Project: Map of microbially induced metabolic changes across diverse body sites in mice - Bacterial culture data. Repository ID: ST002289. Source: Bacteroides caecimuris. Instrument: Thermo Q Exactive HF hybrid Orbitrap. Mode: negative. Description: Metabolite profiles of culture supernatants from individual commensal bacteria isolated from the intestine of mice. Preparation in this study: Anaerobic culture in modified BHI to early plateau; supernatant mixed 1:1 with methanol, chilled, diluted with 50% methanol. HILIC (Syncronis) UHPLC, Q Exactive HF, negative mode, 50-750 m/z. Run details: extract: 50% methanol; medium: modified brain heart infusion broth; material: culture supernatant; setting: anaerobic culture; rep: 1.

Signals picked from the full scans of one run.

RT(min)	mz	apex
5.78	113.035	2.7e4
5.78	305.098	2.1e4
5.80	427.218	3.1e4
5.80	261.108	2.4e4
5.80	365.129	1.8e4
5.80	362.134	1.7e4
5.80	287.113	1.7e4
5.80	313.116	1.6e4
5.80	311.139	1.5e4
5.80	483.254	1.5e4
5.80	336.153	1.4e4
5.80	341.168	1.4e4
5.80	514.260	1.3e4
5.81	249.134	8.4e4
5.81	314.171	8.0e4
5.81	459.317	5.0e4
5.81	411.233	3.2e4
5.81	265.131	3.2e4
5.81	329.079	2.6e4
5.81	230.152	1.5e4
5.81	331.079	1.5e4
5.82	369.176	2.3e4
5.84	425.239	6.4e4
5.84	359.084	5.6e4
5.84	438.111	3.2e4
5.84	372.114	1.5e4
5.85	217.082	4.4e4
5.85	376.150	3.0e4
5.85	498.201	2.5e4
5.85	260.040	1.3e4
5.86	136.862	9.0e4
5.86	392.142	5.1e4
5.86	438.147	2.4e4
5.86	136.861	2.4e4
5.86	150.041	2.4e4
5.86	316.096	2.0e4
5.86	404.144	1.5e4
5.86	138.859	1.3e4
5.87	270.108	1.2e5
5.87	266.088	5.7e4
5.87	189.051	3.2e4
5.87	227.077	2.2e4
5.87	364.126	1.8e4
5.89	257.113	9.2e4
5.89	396.137	3.4e4
5.89	350.132	2.4e4
5.89	145.941	2.0e4
5.89	187.072	1.4e4
5.90	269.086	3.0e4
5.90	360.122	1.7e4
5.90	338.857	1.6e4
5.90	178.920	1.4e4
5.91	189.931	3.0e4
5.91	296.064	1.3e4
5.91	101.980	1.3e4
5.92	356.145	7.1e4
5.92	124.001	1.3e4
5.94	154.996	9.6e4
5.94	144.959	1.9e4
5.95	612.286	8.3e4
5.95	232.938	3.6e4
5.95	430.028	3.2e4
5.95	185.949	2.5e4
5.95	199.021	2.1e4
5.95	439.218	1.8e4
5.95	240.910	1.8e4
5.95	127.001	1.7e4
5.95	256.935	1.4e4
5.96	471.259	4.4e4
5.96	215.066	2.3e4
5.96	337.150	2.1e4
5.96	285.111	1.7e4
5.97	295.140	1.0e5
5.97	334.151	4.7e4
5.97	136.909	3.0e4
5.97	339.166	2.7e4
5.97	342.129	2.3e4
5.97	439.291	1.5e4
5.97	113.007	1.5e4
5.97	482.260	1.2e4
5.99	180.899	6.9e4
5.99	516.181	4.2e4
5.99	362.134	1.8e4
5.99	194.990	1.5e4
5.99	243.097	1.3e4
6.00	129.019	6.5e4
6.00	228.062	4.8e4
6.00	173.008	4.3e4
6.00	463.179	2.0e4
6.00	182.896	2.0e4
6.00	85.029	1.6e4
6.00	174.001	1.3e4
6.00	242.077	1.3e4
6.01	235.925	6.1e4
6.01	341.107	4.5e4
6.01	225.061	4.0e4
6.01	336.857	3.5e4
6.01	353.016	2.1e4
6.01	292.102	1.3e4
6.02	343.123	1.0e5
6.02	327.129	7.4e4
6.02	289.068	6.2e4
6.02	231.043	3.5e4
6.02	465.158	2.0e4
6.02	186.113	1.6e4
6.02	312.074	1.3e4
6.04	277.154	9.1e4
6.04	425.275	7.3e4
6.04	229.118	4.1e4
6.04	129.016	2.4e4
6.04	104.035	1.7e4
6.04	360.122	1.5e4
6.04	404.144	1.3e4
6.05	144.943	6.5e4
6.06	253.082	1.9e4
6.06	301.101	1.5e4
6.07	355.161	4.4e4
6.07	314.207	4.0e4
6.07	543.166	2.2e4
6.07	553.122	2.2e4
6.07	454.194	1.3e4
6.07	344.126	1.3e4
6.09	491.153	5.2e4
6.09	559.140	1.6e4
6.10	300.100	1.0e5
6.10	311.100	4.9e4
6.10	327.063	3.1e4
6.10	481.238	2.9e4
6.10	396.212	2.4e4
6.10	468.244	1.3e4
6.11	378.126	2.5e4
6.11	383.058	2.5e4
6.11	147.938	2.2e4
6.11	379.087	1.4e4
6.11	98.906	1.3e4
6.11	339.152	1.3e4
6.12	369.176	5.0e4
6.12	367.084	3.8e4
6.12	191.928	3.3e4
6.12	503.285	2.3e4
6.14	388.117	1.1e5
6.14	274.888	2.0e4
6.14	172.985	2.0e4
6.14	362.134	1.5e4
6.14	302.149	1.4e4
6.15	188.932	9.8e4
6.15	229.045	4.6e4
6.15	293.149	4.3e4
6.15	414.064	3.5e4
6.15	306.093	2.7e4
6.16	242.077	2.4e4
6.16	408.210	1.5e4
6.16	118.930	1.4e4
6.17	358.179	5.1e4
6.17	150.055	3.8e4
6.17	247.111	2.8e4
6.17	391.172	1.3e4
6.19	306.156	1.1e5
6.19	459.153	4.6e4
6.19	113.008	4.5e4
6.19	352.161	1.9e4
6.19	481.135	1.3e4
6.20	283.126	8.7e4
6.20	342.129	1.5e4
6.21	366.044	4.2e4
6.21	328.088	3.1e4
6.21	434.031	2.6e4
6.21	351.113	2.1e4
6.21	273.071	1.8e4
6.22	261.126	1.0e5
6.22	418.057	7.3e4
6.22	253.043	5.5e4
6.22	363.113	3.6e4
6.22	486.044	3.3e4
6.22	396.137	2.5e4
6.22	329.114	2.2e4
6.22	321.030	1.6e4
6.22	426.836	1.4e4
6.23	112.963	8.3e4
6.23	554.031	2.0e4
6.23	502.018	1.6e4
6.24	113.007	1.1e5
6.24	394.194	5.3e4
6.24	283.119	3.8e4
6.24	129.975	3.2e4
6.24	123.911	3.1e4
6.24	267.091	2.3e4
6.24	292.102	2.2e4
6.25	180.875	6.2e4
6.25	256.919	2.0e4
6.25	249.804	1.7e4
6.25	360.089	1.3e4
6.26	112.963	1.2e5
6.26	328.902	3.0e4
6.26	395.892	2.0e4
6.26	462.181	1.7e4
6.26	146.908	1.5e4
6.26	243.061	1.4e4
6.26	290.970	1.3e4
6.28	84.990	8.9e4
6.28	295.111	6.6e4
6.28	151.996	3.3e4
6.28	263.139	3.2e4
6.28	363.098	2.5e4
6.28	112.960	1.7e4
6.29	121.913	9.1e4
6.29	123.911	3.5e4
6.29	113.010	2.2e4
6.29	331.126	1.4e4
6.29	179.879	1.3e4
6.30	102.948	1.1e5
6.30	378.126	7.8e4
6.30	446.113	6.7e4
6.30	424.132	4.2e4
6.30	112.977	2.1e4
6.30	100.933	2.1e4
6.30	514.101	1.9e4
6.30	462.087	1.9e4
6.30	112.974	1.7e4
6.30	543.166	1.6e4
6.30	165.902	1.3e4
6.31	113.008	3.8e4
6.31	314.134	3.3e4
6.31	248.886	1.7e4
6.32	112.995	3.5e4
6.33	182.873	3.0e4
6.33	367.905	2.2e4
6.34	724.869	9.3e4
6.34	360.972	3.9e4
6.34	249.033	1.8e4
6.34	564.934	1.4e4
6.35	113.009	8.1e4
6.35	469.898	5.3e4
6.35	292.985	5.2e4
6.35	386.938	5.1e4
6.35	112.960	3.1e4
6.35	428.959	3.1e4
6.35	235.119	2.9e4
6.35	426.166	2.2e4
6.35	706.850	1.9e4
6.35	578.866	1.5e4
6.35	398.884	1.3e4
6.36	112.977	3.5e4
6.36	396.889	2.9e4
6.36	112.995	2.4e4
6.36	152.977	1.6e4
6.36	259.918	1.6e4
6.36	734.825	1.4e4
6.36	330.898	1.3e4
6.37	219.983	1.3e4
6.38	279.108	8.8e4
6.38	112.665	2.4e4
6.38	113.307	2.2e4
6.38	234.100	1.6e4
6.38	444.889	1.2e4
6.39	84.990	8.9e4
6.39	530.863	8.6e4
6.39	466.077	6.1e4
6.39	333.924	5.3e4
6.39	470.892	5.1e4
6.39	489.269	4.4e4
6.39	614.824	3.4e4
6.39	488.059	3.3e4
6.39	287.970	3.1e4
6.39	422.936	3.1e4
6.39	666.838	3.0e4
6.39	534.064	2.5e4
6.39	331.001	2.4e4
6.39	556.046	2.0e4
6.39	622.841	1.6e4
6.39	602.052	1.6e4
6.39	557.256	1.6e4
6.39	491.931	1.6e4
6.40	620.843	1.2e5
6.40	740.843	9.9e4
6.40	724.869	9.1e4
6.40	688.830	7.7e4
6.40	598.850	6.1e4
6.40	224.998	3.8e4
6.40	392.894	3.0e4
6.40	355.957	2.6e4
6.40	510.879	2.4e4
6.40	698.862	2.3e4
6.40	682.811	2.2e4
6.40	553.859	2.0e4
6.40	664.869	1.9e4
6.40	496.946	1.9e4
6.40	327.905	1.9e4
6.40	732.856	1.6e4
6.40	594.840	1.5e4
6.40	424.935	1.3e4
6.40	437.163	1.3e4
6.41	470.898	2.3e4
6.41	557.202	1.5e4
6.41	690.876	1.4e4
6.42	159.868	2.8e4
6.42	690.828	1.5e4
6.42	551.281	1.3e4
6.43	369.176	3.3e4
6.43	112.975	2.6e4
6.43	542.244	1.6e4
6.44	102.948	8.6e4
6.44	112.960	2.6e4
6.44	229.118	1.5e4
6.45	113.007	1.2e5
6.45	402.911	2.0e4
6.45	485.872	1.8e4
6.46	192.928	3.7e4
6.46	489.215	3.3e4
6.46	112.995	2.4e4
6.46	324.906	2.4e4
6.46	358.179	2.1e4
6.46	165.902	1.3e4
6.47	266.931	6.4e4
6.47	478.850	5.7e4
6.47	500.842	3.2e4
6.47	486.866	2.8e4
6.47	298.941	1.7e4
6.47	179.883	1.6e4
6.47	282.905	1.6e4
6.47	444.933	1.6e4
6.48	410.863	1.1e5
6.48	334.918	7.7e4
6.48	358.175	4.4e4
6.48	546.837	4.1e4
6.48	568.829	2.8e4
6.48	306.156	2.4e4
6.48	334.924	2.1e4
6.48	399.094	2.0e4
6.48	249.033	1.8e4
6.48	352.161	1.7e4
6.48	194.891	1.5e4
6.48	181.018	1.4e4
6.50	318.736	4.8e4
6.50	94.980	4.3e4
6.50	352.085	3.1e4
6.50	554.853	2.3e4
6.50	704.804	2.1e4
6.50	112.976	2.0e4
6.50	198.944	1.8e4
6.50	427.181	1.6e4
6.50	162.967	1.5e4
6.50	562.811	1.4e4
6.51	102.948	9.9e4
6.51	265.936	3.9e4
6.51	113.010	2.7e4
6.52	319.051	1.7e4
6.52	449.017	1.6e4
6.53	84.990	8.3e4
6.53	365.056	6.7e4
6.53	433.043	3.6e4
6.53	112.975	2.7e4
6.53	636.817	2.3e4
6.53	501.030	2.2e4
6.53	112.960	2.2e4
6.53	347.121	2.0e4
6.53	364.868	1.6e4
6.53	621.846	1.5e4
6.53	313.043	1.5e4
6.53	308.959	1.2e4
6.54	279.134	4.4e4
6.54	192.928	4.1e4
6.54	123.911	3.4e4
6.54	300.191	3.3e4
6.54	113.010	2.9e4
6.54	299.918	2.8e4
6.54	418.879	2.6e4
6.54	112.977	2.5e4
6.54	185.056	2.2e4
6.54	327.133	1.7e4
6.54	376.946	1.6e4
6.54	550.038	1.6e4
6.54	625.333	1.5e4
6.54	381.030	1.5e4
6.54	569.017	1.4e4
6.54	98.906	1.3e4
6.57	355.161	2.5e4
6.57	385.097	2.0e4
6.57	266.937	1.8e4
6.58	192.928	4.3e4
6.58	179.055	4.1e4
6.58	350.892	2.8e4
6.58	432.855	2.1e4
6.58	424.186	1.4e4
6.58	195.113	1.3e4
6.59	280.907	9.9e4
6.59	102.948	9.8e4
6.59	281.110	8.4e4
6.59	342.875	6.0e4
6.59	349.098	3.7e4
6.59	420.072	3.5e4
6.59	268.177	2.8e4
6.59	112.996	2.6e4
6.59	129.962	2.5e4
6.59	226.799	1.7e4
6.59	297.084	1.3e4
6.60	112.975	2.7e4
6.60	112.977	2.7e4
6.60	256.093	2.1e4
6.60	417.085	2.1e4
